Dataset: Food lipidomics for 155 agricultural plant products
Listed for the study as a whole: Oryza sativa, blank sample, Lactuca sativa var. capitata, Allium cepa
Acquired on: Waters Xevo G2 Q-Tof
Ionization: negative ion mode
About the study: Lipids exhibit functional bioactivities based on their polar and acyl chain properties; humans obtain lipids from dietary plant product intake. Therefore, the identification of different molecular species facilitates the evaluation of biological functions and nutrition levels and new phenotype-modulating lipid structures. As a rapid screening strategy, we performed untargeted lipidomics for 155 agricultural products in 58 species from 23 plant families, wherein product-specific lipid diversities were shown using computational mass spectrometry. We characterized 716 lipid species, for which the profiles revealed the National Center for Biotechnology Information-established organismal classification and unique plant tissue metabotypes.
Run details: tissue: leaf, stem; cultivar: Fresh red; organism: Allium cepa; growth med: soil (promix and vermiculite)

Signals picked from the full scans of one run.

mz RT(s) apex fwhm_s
844.583 287 6.6e2 3
918.645 287 3.1e2 4
800.622 287 2.4e2 4
136.050 287 2.0e2 3
917.606 288 6.0e2 3
928.641 288 3.6e2 2
994.513 288 3.0e2 2
818.566 288 8.0e2 2
158.974 288 7.0e2 3
697.476 288 4.9e2 3
899.668 288 4.2e2 3
187.941 288 3.1e2 4
971.533 288 3.0e2 2
142.884 288 2.8e2 4
821.565 289 7.0e2 2
845.586 289 6.0e2 2
824.543 289 5.6e2 2
863.646 289 4.8e2 4
199.800 289 4.6e2 2
999.531 289 4.5e2 2
661.510 289 3.7e2 3
879.570 289 2.8e2 4
903.663 289 2.0e2 3
123.057 289 4.2e2 2
696.471 289 3.7e2 7
847.595 289 3.7e2 10
929.649 289 3.6e2 3
854.614 289 3.1e2 6
134.037 289 2.8e2 2
653.476 289 2.0e2 2
997.519 289 8.5e2 2
976.632 289 6.5e2 4
816.658 289 5.8e2 5
914.622 289 4.7e2 1
800.549 289 3.6e2 6
858.623 290 6.8e2 2
899.604 290 5.0e2 3
746.607 290 4.6e2 3
879.554 290 3.7e2 3
876.541 290 4.5e2 2
854.526 290 2.4e2 5
714.534 290 2.4e2 4
846.590 290 5.4e2 3
955.510 290 5.0e2 2
917.553 290 4.1e2 2
822.561 290 4.0e2 11
651.483 290 3.7e2 1
1017.681 290 3.4e2 4
101.936 290 2.1e2 2
226.907 290 2.1e2 3
742.550 290 4.8e2 2
756.550 290 3.6e2 4
547.456 291 4.4e2 6
219.841 291 2.6e2 2
792.539 291 3.4e2 4
933.497 291 2.2e2 3
1187.562 292 2.0e2 6
1555.255 292 6.7e2 3
714.510 292 6.2e2 4
669.449 292 4.1e2 8
844.606 293 8.4e2 6
759.621 293 6.9e2 6
968.487 293 3.3e2 4
896.559 293 2.4e2 3
142.885 293 2.4e2 4
144.880 293 5.1e2 4
841.587 293 4.8e2 4
917.539 293 3.2e2 4
928.656 293 2.9e2 3
745.564 293 2.4e2 3
844.586 294 6.0e2 4
1166.775 294 6.0e2 5
840.565 294 3.2e2 3
1202.744 294 2.8e2 6
1203.767 294 2.6e2 4
814.557 294 4.4e2 5
144.883 294 4.3e2 4
439.415 294 3.0e2 3
1011.541 294 2.3e2 7
804.579 295 7.0e2 8
875.595 295 5.5e2 5
989.493 295 3.1e2 3
697.489 295 6.1e2 3
695.473 295 5.0e2 11
914.637 295 2.1e2 6
649.495 296 6.3e2 6
826.550 296 4.8e2 10
859.619 296 4.3e2 6
886.584 296 3.1e2 6
973.541 296 2.6e2 6
487.418 296 2.5e2 5
827.569 297 4.3e2 8
797.630 297 2.9e2 6
650.508 297 2.5e2 3
768.567 298 3.6e2 4
651.492 298 3.1e2 6
840.578 299 6.1e2 8
831.595 299 5.4e2 9
462.413 299 3.9e2 6
101.933 299 2.4e2 11
197.807 299 8.6e2 8
854.527 299 3.5e2 5
846.570 299 3.4e2 6
885.565 299 3.2e2 4
938.540 299 2.7e2 4
843.580 299 2.4e2 7
853.602 299 2.1e2 4
854.608 300 4.5e2 5
954.523 300 7.8e2 2
829.583 300 4.0e2 4
1012.573 300 2.0e2 3
824.557 301 2.6e2 8
1113.495 301 2.2e2 3
858.595 301 8.4e2 3
671.467 301 8.1e2 5
219.847 301 3.9e2 4
758.601 301 3.8e2 4
842.584 302 6.7e2 3
696.468 302 3.8e2 3
1015.518 302 3.2e2 3
1014.538 302 3.0e2 3
870.512 302 8.3e2 1
814.554 302 5.4e2 3
320.719 302 5.3e2 3
840.565 302 4.5e2 6
983.530 302 3.9e2 3
485.278 302 2.1e2 2
973.543 302 2.0e2 2
866.641 302 6.4e2 3
658.545 302 4.6e2 4
693.446 302 3.5e2 8
1083.484 302 3.1e2 1
763.633 302 2.4e2 4
880.566 302 2.2e2 2
568.515 302 8.3e2 2
195.811 302 7.8e2 5
865.634 302 6.3e2 3
1051.731 302 4.8e2 4
891.655 302 4.5e2 4
627.481 302 4.2e2 3
995.539 302 4.0e2 3
1040.694 302 3.9e2 5
1042.694 302 3.2e2 2
134.895 302 2.2e2 3
841.596 302 2.0e2 4
569.511 303 4.2e2 5
695.462 303 4.2e2 4
134.037 303 2.0e2 2
1054.475 303 3.1e2 3
1004.719 303 2.9e2 3
956.534 303 5.9e2 2
996.536 303 3.5e2 3
973.524 303 3.2e2 2
869.538 303 2.8e2 4
693.440 303 2.6e2 3
945.496 303 2.5e2 2
148.051 303 2.5e2 3
1001.530 303 2.4e2 3
144.883 304 4.3e2 6
841.579 304 3.6e2 2
773.594 304 3.4e2 2
1005.741 304 3.2e2 3
822.568 304 3.1e2 3
1111.501 304 3.0e2 1
628.476 304 2.8e2 3
988.507 304 2.8e2 4
672.468 304 2.3e2 2
638.511 304 2.0e2 3
754.340 304 2.0e2 3
959.489 304 5.0e2 2
199.808 304 4.5e2 2
134.899 304 4.4e2 1
670.465 304 3.7e2 2
875.660 304 3.5e2 2
812.630 304 2.6e2 2
848.587 304 2.3e2 3
943.491 304 4.2e2 4
1014.505 304 3.5e2 3
1041.694 304 2.4e2 2
255.824 304 2.4e2 3
150.064 304 2.3e2 4
959.505 304 3.9e2 6
697.477 304 3.1e2 2
123.056 304 2.1e2 4
986.507 305 4.8e2 4
857.603 305 4.1e2 3
804.585 305 3.8e2 3
659.526 305 2.8e2 3
658.539 305 2.6e2 2
870.525 305 2.0e2 2
1008.516 305 2.0e2 3
825.550 305 4.8e2 1
1011.551 305 4.6e2 1
110.036 305 2.5e2 1
796.571 305 5.1e2 3
1112.502 305 5.0e2 2
811.632 305 3.8e2 2
800.543 305 3.4e2 2
910.576 305 2.9e2 2
926.615 305 2.1e2 3
